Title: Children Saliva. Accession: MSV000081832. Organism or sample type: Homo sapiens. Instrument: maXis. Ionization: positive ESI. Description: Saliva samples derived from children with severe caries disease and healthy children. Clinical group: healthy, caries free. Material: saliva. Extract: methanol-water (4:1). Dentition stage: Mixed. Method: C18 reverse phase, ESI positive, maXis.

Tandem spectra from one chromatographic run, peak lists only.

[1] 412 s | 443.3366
#m/z, Abundance
443.3323, 100
128.1122, 10
273.1976, 8
415.2668, 7
441.3619, 7
275.0114, 7
256.9717, 7
137.0946, 6
191.1787, 6
441.2628, 6
185.1174, 6
162.8112, 6
173.0203, 6
401.2310, 6
277.1547, 5
331.1631, 5
441.3207, 5
385.2018, 5
311.1885, 5
420.1774, 4
440.2927, 4
397.0969, 4
219.1256, 4
359.1498, 4
428.3521, 4
214.1217, 4
212.8772, 3
426.2444, 3

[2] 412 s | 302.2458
#m/z, Abundance
302.2444, 100
123.1177, 29
260.1557, 23
217.1472, 22
228.1904, 22
283.2385, 19
257.2236, 12
287.2587, 9

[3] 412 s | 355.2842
#m/z, Abundance
355.2793, 100
331.3047, 84
99.0631, 19
338.2674, 16
97.0484, 15
332.3038, 15
271.2404, 13
292.1830, 13
184.9262, 12
224.0547, 10
333.2297, 10
353.2172, 10
281.2144, 10
249.1807, 10
316.2323, 9
313.2888, 9
339.2725, 9
353.3176, 9
296.2734, 8
315.2350, 8
137.1306, 7
293.1241, 7
313.1669, 7
339.3112, 6
207.1317, 5
131.0836, 3

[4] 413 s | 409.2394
#m/z, Abundance
409.2376, 100
184.0716, 23
312.1740, 22
264.2712, 14
391.3358, 9
244.0784, 9
301.2517, 8
211.0232, 7
313.1664, 7
278.2001, 7
169.0849, 7
169.0267, 6
171.0253, 6
225.2069, 6
225.1523, 5
347.2946, 5
263.1903, 5
333.2758, 5
220.1391, 5
405.2202, 5
407.2380, 5
184.9860, 5
145.0311, 4
99.0831, 4
219.0747, 4
200.9816, 4
348.1013, 4
385.1807, 3

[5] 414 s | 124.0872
#m/z, Abundance
124.0865, 100
84.9447, 11

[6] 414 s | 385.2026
#m/z, Abundance
385.2022, 100
267.1590, 6
383.2296, 5
303.1829, 5
285.1649, 4
225.1519, 4
271.1534, 3
365.1655, 3
101.9981, 3
309.1964, 3
365.2386, 3
175.0145, 3
97.0651, 3
337.2007, 3
143.1469, 3
359.1052, 3
252.9887, 2
266.2228, 2
114.0098, 2
304.1835, 2
252.2315, 2
351.2591, 2
343.1824, 2
181.1573, 2
269.1488, 2
380.3269, 1
342.2523, 1
350.2262, 1

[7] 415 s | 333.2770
#m/z, Abundance
333.2787, 100
167.0417, 20
149.0262, 16
118.0009, 9
112.0429, 9
291.2599, 8
145.0266, 7
256.2177, 7
314.2080, 5
330.2229, 5
331.2803, 5
250.1345, 5
193.7699, 4
192.9019, 4
193.0797, 3

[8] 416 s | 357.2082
#m/z, Abundance
357.2078, 100
355.2809, 20
332.2154, 8
100.0748, 6
111.1180, 4
355.3275, 4
355.2249, 3
235.1855, 3
117.0789, 2
99.0870, 2
125.0960, 2
109.1012, 2
245.2274, 2
333.2161, 2
315.2056, 2
303.1785, 2
187.0649, 2
199.0543, 2
217.1189, 2
100.0428, 2
118.0805, 1
183.1252, 1
332.3076, 1
103.0380, 1

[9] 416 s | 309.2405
#m/z, Abundance
309.2364, 100
120.9953, 38
102.9867, 33
303.1782, 26
120.0825, 23
285.1773, 21
307.2877, 15
247.1470, 15
307.1808, 9

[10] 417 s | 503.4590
#m/z, Abundance
503.4565, 100
430.3723, 11
501.2875, 9
123.1173, 7
501.3491, 4
137.1292, 3
399.2827, 2
225.1033, 2
385.2843, 2
138.9061, 2
475.2428, 2
319.2951, 2
318.3260, 2
394.2686, 2
255.0105, 2
430.3139, 2
501.4392, 2
155.1260, 2
266.2148, 2
431.3740, 2
268.8188, 2
357.2007, 2
337.3200, 1
462.1654, 1
221.1394, 1
303.2823, 1
445.2021, 1
335.1821, 1

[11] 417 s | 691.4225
#m/z, Abundance
357.2090, 100
358.2112, 20
220.0964, 11
541.2117, 10
377.2626, 10
309.1729, 9
357.1524, 8
565.1027, 7
415.2424, 7
415.1875, 7
381.2234, 7
324.7997, 6
409.3715, 6
367.3134, 6
527.1978, 6
575.4100, 6
630.4308, 6
197.0517, 6
359.1963, 6
336.1802, 6
166.1359, 5
673.3879, 5
228.1200, 5
455.2776, 5
357.2796, 5
472.1680, 5
576.2715, 4
674.7120, 4

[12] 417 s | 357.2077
#m/z, Abundance
355.2811, 100
357.2036, 49
317.2282, 8
228.1258, 6
129.1001, 6
155.1061, 6
127.1150, 5
121.9214, 4
272.9572, 3
339.2622, 3
123.1166, 3
263.2344, 3
332.2235, 3
245.2035, 3
355.6885, 3

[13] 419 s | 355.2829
#m/z, Abundance
355.2805, 100
331.3005, 16
123.1169, 4
339.3056, 3
111.1154, 3
88.0602, 3
113.0744, 3
131.0919, 2
100.0699, 2
318.2585, 2
167.8586, 2
332.3009, 2
147.1039, 2
313.2904, 2
198.1533, 2
353.2425, 2
265.2432, 2
191.9807, 2
351.7165, 2
353.1627, 1
350.3184, 1
255.1583, 1
335.2152, 1
165.9213, 1
101.0693, 1
336.3151, 1
165.9508, 1

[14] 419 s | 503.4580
#m/z, Abundance
503.4568, 100
123.1157, 20
430.3712, 14
431.3643, 11
183.1727, 6
124.0735, 5
220.1860, 5
465.3177, 5
233.0164, 4
257.2119, 4
411.0913, 4
193.1563, 4
241.2751, 4
393.1924, 4
208.1340, 4
405.1284, 3
268.2370, 3
179.0636, 3
278.2124, 3
454.8590, 3
501.4487, 3
205.0514, 3
246.9422, 3
281.2456, 3
402.3602, 3
487.4096, 2
201.0361, 2
277.1628, 2

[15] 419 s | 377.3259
#m/z, Abundance
377.3256, 100
315.2898, 24
359.2413, 20
283.1458, 19
85.0630, 18
87.0417, 18
133.0926, 18
140.1387, 18
89.0628, 17
195.1200, 16
147.1167, 16
239.2373, 15
279.2014, 14
221.0744, 14
375.2920, 13
261.1684, 12
133.0714, 11
127.1473, 10
196.1250, 10

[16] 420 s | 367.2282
#m/z, Abundance
367.2303, 100
312.1729, 21
211.1474, 11
324.2262, 10
308.1663, 8
263.1951, 8
341.2029, 7
281.1026, 7
192.9751, 6
219.2028, 6
313.1638, 6
365.2191, 6
278.2245, 5
340.2238, 5
308.2651, 3
365.2545, 2

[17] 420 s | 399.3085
#m/z, Abundance
399.3087, 100
104.0631, 10
321.3271, 9
80.9468, 7
357.2701, 7
269.1195, 7
333.8287, 6
358.2459, 6
237.2275, 6
300.8105, 6
380.3533, 6
297.2745, 5
393.9861, 5
197.2150, 4
381.3282, 4

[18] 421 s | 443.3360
#m/z, Abundance
443.3371, 100
398.7332, 16
101.0676, 15
355.2862, 11
405.3492, 11
407.2950, 10
326.9469, 9
440.3032, 9
285.1599, 8
425.3388, 8
323.1975, 7
437.8448, 7
440.8434, 6
327.1680, 4
385.1757, 2

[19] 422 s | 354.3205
#m/z, Abundance
331.3102, 100
226.1029, 43
313.2956, 42
151.0749, 34
113.0784, 29
131.0899, 28
147.0298, 26
352.3620, 26
288.2099, 24
316.2654, 24
193.1628, 24
294.2064, 24
352.1759, 22
332.3099, 19
333.3045, 19
137.1361, 19
289.2855, 19
263.2303, 18
315.2370, 17
253.2850, 13
352.2708, 9

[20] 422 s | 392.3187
#m/z, Abundance
291.2036, 100
347.2587, 55
105.0037, 29
107.9996, 24
283.1501, 22
292.2103, 22
207.1000, 21
359.2113, 17
307.1136, 16
345.2469, 14
311.2753, 13
361.2069, 13
267.1007, 12
351.7950, 12
206.0577, 11
336.2974, 11
207.0733, 10
264.2621, 10
349.2412, 10
377.2174, 9
313.8024, 8
193.1104, 8
273.1836, 4
357.2846, 3

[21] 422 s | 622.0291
#m/z, Abundance
622.0284, 100
369.2461, 38
313.1781, 14
619.4197, 7
307.1263, 6
333.9416, 6
540.0065, 5
577.3680, 5
274.9347, 5
314.1830, 5
293.1364, 5
368.2052, 5
393.9702, 4
277.1396, 4
443.3354, 4
245.9269, 4
351.3627, 4
268.9122, 4
167.9982, 4
279.1236, 4
290.9281, 4
414.9579, 4
368.2472, 4
331.9495, 4
351.9610, 3
581.6212, 3
620.3312, 3
567.3807, 3

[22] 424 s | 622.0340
#m/z, Abundance
622.0273, 100
369.2446, 29
188.1043, 9
367.2369, 8
362.0156, 6
561.9573, 6
305.2463, 6
278.2461, 6
603.4371, 5
558.9992, 5
183.9546, 5
369.3166, 5
343.1836, 5
368.2533, 5
288.9774, 5
559.9007, 5
177.1103, 4
319.2632, 4
461.3679, 4
481.0269, 4
300.8925, 4
370.2303, 4
315.1847, 4
212.9119, 4
344.1959, 4
291.0019, 4
540.0106, 4
619.4446, 4

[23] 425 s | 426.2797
#m/z, Abundance
426.2774, 100
114.0915, 26
258.0888, 12
221.0818, 4
227.8768, 4
137.0971, 3
245.0370, 3
105.0665, 3
171.0334, 3
409.3834, 2
214.0923, 2
240.0794, 2
243.0728, 2
97.0993, 2
357.2226, 2
410.3433, 2
356.2304, 2
145.0099, 2
355.2110, 2
154.1170, 2
313.1981, 2
398.2532, 2
343.1870, 2
424.2502, 2
326.1992, 2
149.1315, 2
387.1891, 2
367.2589, 2

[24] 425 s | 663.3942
#m/z, Abundance
343.1937, 100
344.1951, 13
345.1915, 10
382.8483, 6
229.0753, 5
448.2518, 5
543.3665, 4
385.2615, 4
404.1085, 4
261.0959, 4
116.0541, 3
340.2318, 3
433.2606, 3
621.3772, 3
384.2217, 3
363.2060, 3
442.1586, 3
329.1637, 3
568.3232, 3
411.2796, 3
348.2785, 3
264.8507, 3
289.2502, 3
595.9764, 3
343.8227, 3
407.3388, 3
445.1402, 3
621.0055, 2

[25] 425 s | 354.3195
#m/z, Abundance
331.3030, 100
354.3210, 54
313.2983, 29
299.2685, 21
314.3017, 16
85.0461, 15
75.0261, 14
338.3439, 14
225.0970, 14
284.8641, 12
332.3103, 11
167.0736, 11
311.1756, 11
247.2472, 10
278.2428, 10
313.1830, 10
263.2363, 10
296.2928, 9
101.0472, 9
265.1900, 8
349.3112, 8
320.0137, 8
317.2495, 7
352.2525, 7
295.1981, 6
333.3292, 3

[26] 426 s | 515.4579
#m/z, Abundance
515.4587, 100
444.3780, 27
443.3686, 15
442.3536, 12
277.2928, 10
123.1184, 9
218.1119, 7
249.1628, 7
303.2981, 6
177.1653, 6
455.2462, 5
320.3050, 5
435.7340, 5
430.4712, 5
464.0174, 5
236.1643, 5
455.2066, 5
491.2408, 5
233.1277, 4
237.9595, 4
512.2523, 4
223.1664, 4
278.2404, 4
289.9506, 4
331.2975, 4
497.3482, 4
513.3835, 4
291.1220, 4

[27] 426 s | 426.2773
#m/z, Abundance
426.2772, 100
114.0911, 21
367.2298, 17
402.2423, 17
187.0409, 16
387.2348, 16
84.0822, 16
336.3186, 14
195.0915, 14
385.2693, 13
311.2149, 13
385.1994, 13
407.2788, 12
269.0738, 9
318.2418, 9
361.7747, 9

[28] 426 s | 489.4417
#m/z, Abundance
489.4451, 100
487.3019, 55
416.3553, 38
487.3582, 27
418.3681, 16
283.1024, 14
151.1965, 12
232.1667, 12
121.1027, 11
181.0894, 11
375.2175, 11
123.1184, 10
333.3025, 10
486.1147, 10
195.1076, 10
224.0286, 10
350.3052, 9
306.2420, 9
486.3195, 9
427.3435, 9
385.0170, 9
487.4641, 9
305.2422, 9
323.1024, 8
177.1618, 8
446.2239, 8
432.2419, 8
389.3674, 7

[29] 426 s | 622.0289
#m/z, Abundance
622.0321, 100
274.9324, 14
413.9715, 10
391.9702, 9
455.9992, 9
250.9830, 8
217.1535, 8
333.9477, 7
309.2726, 7
226.9797, 7
558.0409, 7
554.6412, 7
296.9261, 6
439.3471, 6
234.0125, 6
332.9451, 6
579.1641, 6
446.2746, 6
288.9368, 5
311.9491, 5
463.0182, 5
571.7539, 5
587.4475, 5
101.0633, 5
393.9734, 5
539.1216, 5
470.1252, 5
485.2137, 5

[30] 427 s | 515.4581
#m/z, Abundance
515.4581, 100
442.3680, 29
123.1154, 29
444.3914, 27
201.1507, 11
443.3893, 10
97.1023, 8
427.2031, 8
442.3357, 8
376.3279, 8
118.0842, 8
250.1939, 8
469.1740, 8
481.3827, 7
457.2357, 7
335.9196, 6
378.3298, 6
421.2406, 6
181.0549, 6
403.2161, 6
445.3761, 5
377.3269, 5
124.1183, 5
476.4059, 4
498.3809, 4
403.3250, 4
420.1700, 4
485.9999, 4

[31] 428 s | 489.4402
#m/z, Abundance
489.4377, 100
487.3078, 56
416.3530, 17
305.2195, 13
350.3077, 13
487.3628, 11
123.1127, 11
256.2668, 11
127.9520, 10
140.0690, 9
237.1514, 9
303.0726, 9
156.1417, 9
371.2209, 9
355.2088, 9
208.0889, 8
417.3913, 7
469.0924, 7
446.9725, 7
296.1948, 7
362.1554, 6
459.2705, 6
487.1131, 5
249.2127, 5
467.1650, 4
455.3307, 4
487.7404, 3

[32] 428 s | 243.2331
#m/z, Abundance
99.1166, 100
167.1430, 94
234.0439, 87
181.1581, 83
196.1632, 77
219.9635, 76
203.1277, 74
241.2169, 67
103.0692, 53

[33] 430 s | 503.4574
#m/z, Abundance
503.4556, 100
430.3670, 25
431.3698, 9
123.1162, 7
364.3206, 6
432.3807, 3
365.3243, 3
366.3322, 2
501.3685, 1
319.2931, 1
124.1187, 1
501.2939, 1
486.4460, 1
301.2910, 1
362.3037, 1

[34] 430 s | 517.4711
#m/z, Abundance
517.4728, 100
515.4614, 42
444.3808, 24
442.3680, 15
333.3139, 10
123.1191, 9
445.3954, 8
378.3111, 8
515.2827, 7
239.0681, 7
401.2004, 7
180.1098, 7
193.1624, 6
457.1723, 6
124.1163, 6
215.0634, 6
107.0847, 6
443.3679, 5
238.0910, 5
126.1380, 5
178.1249, 5
515.3467, 5
304.2944, 5
405.8478, 5
456.0607, 5
303.3163, 5
485.1272, 4
262.0227, 4

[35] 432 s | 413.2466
#m/z, Abundance
386.2321, 100
413.2426, 83
202.0525, 57
218.0495, 48
156.0471, 46
245.0571, 31
387.2234, 23
411.0977, 21
386.2838, 20
219.0495, 19
411.2875, 18
300.1396, 17
184.0375, 17
219.2195, 17
353.2094, 17
227.0458, 16
371.1804, 15
388.2451, 15
172.0431, 14
231.0669, 14
204.0444, 14
391.2668, 13
358.2352, 13
344.2565, 12
184.0755, 12
224.0669, 12
410.9535, 12
284.0832, 12

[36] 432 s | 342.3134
#m/z, Abundance
282.2769, 100
283.2846, 19
247.2433, 14
340.3957, 13
265.2509, 9
265.2925, 6
97.1013, 6
107.0850, 3
165.1586, 3
151.1478, 3
135.1164, 3
114.0915, 3
100.0778, 3
285.2532, 3
125.1068, 3
175.0364, 2
248.2430, 2
266.2697, 2
324.3157, 2
121.1011, 2
139.0749, 2
222.1202, 2
142.1234, 2
247.2169, 2
156.1028, 2
97.0821, 2
183.1740, 2

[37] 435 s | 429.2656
#m/z, Abundance
429.2639, 100
427.2985, 12
154.9854, 11
296.1285, 8
194.1651, 8
238.2583, 8
267.2414, 8
427.3893, 7
387.2858, 6
353.2652, 6
387.2333, 6
299.2551, 6
368.3073, 6
427.2279, 5
409.2970, 5
233.9052, 5
345.1512, 5
427.2476, 5
177.0840, 5
327.2589, 4
386.2398, 4
208.0997, 4
395.3087, 4
285.2274, 4
330.1740, 4
376.4052, 1

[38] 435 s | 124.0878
#m/z, Abundance
124.0852, 100
122.7286, 2

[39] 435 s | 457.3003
#m/z, Abundance
329.1775, 100
179.0554, 22
95.0864, 13
243.2301, 13
146.0643, 12
268.0304, 12
354.1594, 12
395.1678, 12
330.1792, 11
332.1799, 10
436.0210, 9
222.0707, 9
440.7902, 9
441.3126, 9
351.3347, 9
215.0676, 9
438.3287, 8
307.1490, 8
155.1465, 8
299.1801, 8
313.2882, 8
438.3043, 8
291.1158, 7
155.1021, 7
370.1979, 7
455.3058, 7
455.3427, 7
310.2609, 6

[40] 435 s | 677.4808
#m/z, Abundance
677.4766, 100
429.2491, 9
675.4415, 7
357.2074, 7
430.2064, 7
621.0644, 7
271.1385, 6
312.2168, 6
327.2332, 6
632.9811, 6
184.1786, 6
119.9541, 6
418.0896, 6
446.2271, 5
292.2340, 5
323.0641, 5
674.4012, 5
451.1478, 5
379.2786, 5
424.2897, 5
483.3304, 4
423.1834, 4
675.5287, 4
319.1656, 4
495.8653, 4
633.4534, 4
160.8447, 3
539.3315, 3

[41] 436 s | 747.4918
#m/z, Abundance
385.2384, 100
329.1754, 47
330.1804, 13
386.2443, 12
387.2402, 9
389.2974, 9
745.5966, 7
404.3363, 6
383.2362, 6
180.9749, 6
162.1078, 6
331.1728, 6
467.3239, 6
393.2486, 6
467.2723, 6
435.2273, 6
456.2011, 5
240.9877, 5
138.9983, 5
390.2749, 5
393.3170, 5
283.1614, 5
383.3979, 5
393.2719, 5
469.2344, 5
254.9845, 4
584.1246, 4
384.1311, 4

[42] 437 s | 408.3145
#m/z, Abundance
391.3435, 100
184.0769, 81
264.2653, 80
185.0747, 43
89.0601, 35
363.3302, 34
221.0453, 31
223.1001, 31
140.8947, 25
123.1187, 24
356.1974, 24
252.0660, 23
361.2226, 22
399.3295, 22
195.1176, 21
374.1593, 20
362.7965, 19
233.0285, 18
346.2715, 18
345.2448, 17
301.2908, 17
335.2355, 14
267.0541, 14
366.2575, 12
391.4148, 10
366.0094, 9
368.6829, 7
374.2187, 6

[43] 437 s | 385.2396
#m/z, Abundance
385.2408, 100
383.2179, 34
329.1741, 13
113.1321, 11
172.1423, 10
201.1220, 8
305.2414, 7
109.0990, 7
349.3011, 7
195.1402, 7
369.2529, 6
367.3235, 6
351.3603, 6
135.1237, 6
255.1646, 6
325.2034, 5
367.2983, 5
157.1221, 5
330.1850, 5
75.0527, 4
368.2789, 4
383.2772, 4
328.2007, 4
346.9981, 4
339.1779, 2

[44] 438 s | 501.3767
#m/z, Abundance
501.3755, 100
430.3654, 10
364.3205, 3
402.3845, 2
123.1161, 2
287.1414, 1
125.1301, 1
431.3906, 1
297.1712, 1
195.1983, 1
288.0252, 1
195.0691, 1
313.0376, 1
169.0714, 1
229.9943, 1
431.3747, 1
134.1006, 1
141.0710, 1
499.4546, 1
498.2971, 1
303.0641, 1
419.0023, 1
287.0167, 1
297.2523, 1
432.3779, 1
385.9737, 1
291.3013, 1
487.4190, 1

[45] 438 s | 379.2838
#m/z, Abundance
154.1277, 100
111.1146, 99
195.0670, 99
301.2333, 91
377.2943, 79
307.1914, 73
377.3248, 70
337.2378, 68
193.0022, 57
229.0763, 57
304.2672, 55
377.2441, 52
338.2578, 51
269.1281, 49
214.7516, 28
361.3079, 20

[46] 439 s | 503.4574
#m/z, Abundance
503.4532, 100
501.3737, 44
430.3671, 41
123.1160, 15
431.3664, 9
432.3793, 7
412.3625, 5
402.3683, 4
364.3245, 4
405.4069, 4
445.2406, 3
123.0957, 3
311.1815, 3
215.1027, 3
292.0545, 3
120.0929, 3
335.3004, 3
199.0405, 3
221.1048, 3
183.0545, 3
320.9199, 3
467.3235, 3
199.1617, 3
243.1609, 3
379.3026, 2
374.3877, 2
177.0879, 2
124.1122, 2

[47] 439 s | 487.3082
#m/z, Abundance
487.3059, 100
329.1727, 13
448.2839, 12
427.2567, 12
247.1351, 11
121.1008, 11
485.3320, 11
259.1265, 11
303.1076, 11
276.0361, 10
485.2973, 10
181.1189, 10
165.1706, 9
458.2343, 9
485.1111, 9
382.2554, 8
208.1007, 7
467.3385, 7
466.9814, 7
384.2556, 7
470.3445, 7
426.1657, 6
416.3597, 6
450.1057, 6
357.2730, 5
456.3333, 4
317.0504, 3

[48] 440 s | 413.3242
#m/z, Abundance
413.3232, 100
184.0347, 10
411.2548, 9
394.2378, 8
167.0225, 7
124.1179, 6
188.0664, 6
268.0964, 6
131.0696, 6
107.0571, 6
189.1582, 6
151.0211, 6
353.1983, 5
98.9816, 5
313.2072, 5
355.2914, 5
228.9927, 5
152.0545, 5
137.0917, 5
393.3722, 5
166.0633, 4
371.2585, 4
161.1320, 4
165.0895, 4
217.0912, 4
310.3096, 3
333.1746, 3
311.1001, 3

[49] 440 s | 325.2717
#m/z, Abundance
325.2694, 100
323.2998, 12
210.0974, 9
122.0611, 8
283.3201, 8
296.2646, 8
303.9404, 4
290.9777, 3

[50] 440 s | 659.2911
#m/z, Abundance
659.2899, 100
599.3721, 10
414.0661, 9
419.2958, 9
177.1107, 8
329.1908, 7
377.2748, 7
286.0500, 7
377.2454, 6
378.3057, 6
207.1116, 6
463.2668, 6
379.2807, 6
345.2130, 5
657.3957, 5
388.2065, 5
484.3723, 5
618.3803, 5
197.0776, 5
471.0750, 5
616.8485, 5
639.2943, 4
293.8486, 4
337.0210, 3
491.3212, 3
219.1699, 3
328.8185, 3
489.3349, 3

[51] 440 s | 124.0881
#m/z, Abundance
124.0887, 100
115.9664, 7
